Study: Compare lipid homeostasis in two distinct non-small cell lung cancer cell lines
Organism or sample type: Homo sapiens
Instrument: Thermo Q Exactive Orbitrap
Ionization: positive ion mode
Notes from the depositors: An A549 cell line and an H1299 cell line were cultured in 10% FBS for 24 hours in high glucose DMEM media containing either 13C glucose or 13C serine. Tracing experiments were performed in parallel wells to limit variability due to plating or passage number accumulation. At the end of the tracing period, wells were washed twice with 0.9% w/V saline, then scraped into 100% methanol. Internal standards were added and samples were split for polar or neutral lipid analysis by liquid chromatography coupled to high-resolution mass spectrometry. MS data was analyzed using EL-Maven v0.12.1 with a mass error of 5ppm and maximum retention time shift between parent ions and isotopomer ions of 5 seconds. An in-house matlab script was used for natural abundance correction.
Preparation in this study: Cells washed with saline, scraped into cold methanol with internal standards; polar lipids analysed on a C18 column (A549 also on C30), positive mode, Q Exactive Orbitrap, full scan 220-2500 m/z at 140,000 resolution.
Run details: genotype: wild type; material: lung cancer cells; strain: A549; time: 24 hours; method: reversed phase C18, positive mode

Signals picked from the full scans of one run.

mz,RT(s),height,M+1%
265.143,517,1.1e6,16
571.428,517,5.6e5,70
408.308,518,2.4e6,26
228.196,518,1.5e6,17
445.374,518,7.2e5,22
250.177,518,5.3e5,15
362.303,518,5.1e5,-
424.282,518,4.3e5,26
266.172,518,4.1e5,16
406.292,518,3.8e5,20
568.478,518,1.3e6,32
654.331,519,7.7e5,42
637.305,519,6.8e5,34
207.032,519,4.4e5,-
659.287,520,5.0e5,46
699.603,521,7.6e5,50
549.415,521,6.1e5,61
1080.798,521,2.5e5,69
401.208,522,8.2e5,23
467.238,522,4.7e5,28
247.133,523,2.4e6,17
747.480,523,6.0e5,47
527.402,524,6.9e5,56
1036.772,525,3.4e5,62
524.452,525,1.0e6,30
339.287,529,1.1e6,21
505.389,529,5.2e5,65
992.746,529,4.8e5,63
480.425,532,5.7e5,32
395.388,532,4.3e5,30
948.719,533,7.1e5,51
552.402,533,6.7e5,30
483.376,533,4.9e5,50
270.242,533,2.6e5,-
408.308,534,2.3e6,24
228.196,534,2.1e6,12
362.302,534,1.2e6,24
250.177,534,1.2e6,12
445.374,534,1.1e6,22
266.172,534,8.3e5,14
244.190,534,7.8e5,14
424.282,534,5.5e5,30
221.175,534,3.5e5,-
236.162,534,2.8e5,-
211.169,534,2.4e5,-
334.308,534,2.4e5,20
306.276,535,4.3e5,23
284.294,535,2.8e6,18
625.587,535,3.8e5,43
657.234,536,2.7e5,36
369.383,537,3.1e6,24
740.697,537,2.1e6,43
431.261,537,6.3e5,27
461.362,537,3.7e5,61
754.738,537,3.5e5,66
739.704,537,3.0e5,-
904.692,538,1.4e6,50
663.639,538,5.3e5,50
344.984,538,2.6e5,-
665.595,539,3.3e6,46
739.573,539,1.5e6,49
746.679,539,3.8e5,66
384.325,539,3.0e5,-
600.519,539,2.9e5,40
745.655,539,2.5e5,-
355.298,539,2.5e5,-
759.671,540,1.7e6,-
774.707,540,1.6e6,54
207.032,540,6.6e5,-
419.372,540,4.0e5,-
367.110,540,3.3e5,-
436.398,540,2.9e5,-
805.604,540,2.9e5,45
567.247,541,2.7e5,-
377.268,541,2.2e6,24
860.666,541,1.9e6,44
497.229,541,4.3e5,30
481.255,542,3.0e6,34
399.250,542,1.9e6,24
441.263,542,1.1e6,36
476.300,542,9.2e5,41
421.328,542,7.9e5,30
399.346,542,3.2e5,30
459.273,543,1.2e6,34
401.340,543,5.2e5,-
426.306,543,2.7e5,25
679.634,545,1.0e6,40
367.335,546,1.6e6,29
397.271,546,1.1e6,22
283.263,546,9.2e5,21
385.346,546,9.2e5,26
267.268,546,8.6e5,20
721.584,546,6.1e5,59
376.341,546,5.1e5,21
265.252,546,4.9e5,20
285.278,546,4.1e5,24
463.300,546,3.9e5,20
758.651,546,3.4e5,-
339.325,547,2.4e6,21
816.640,547,2.3e6,53
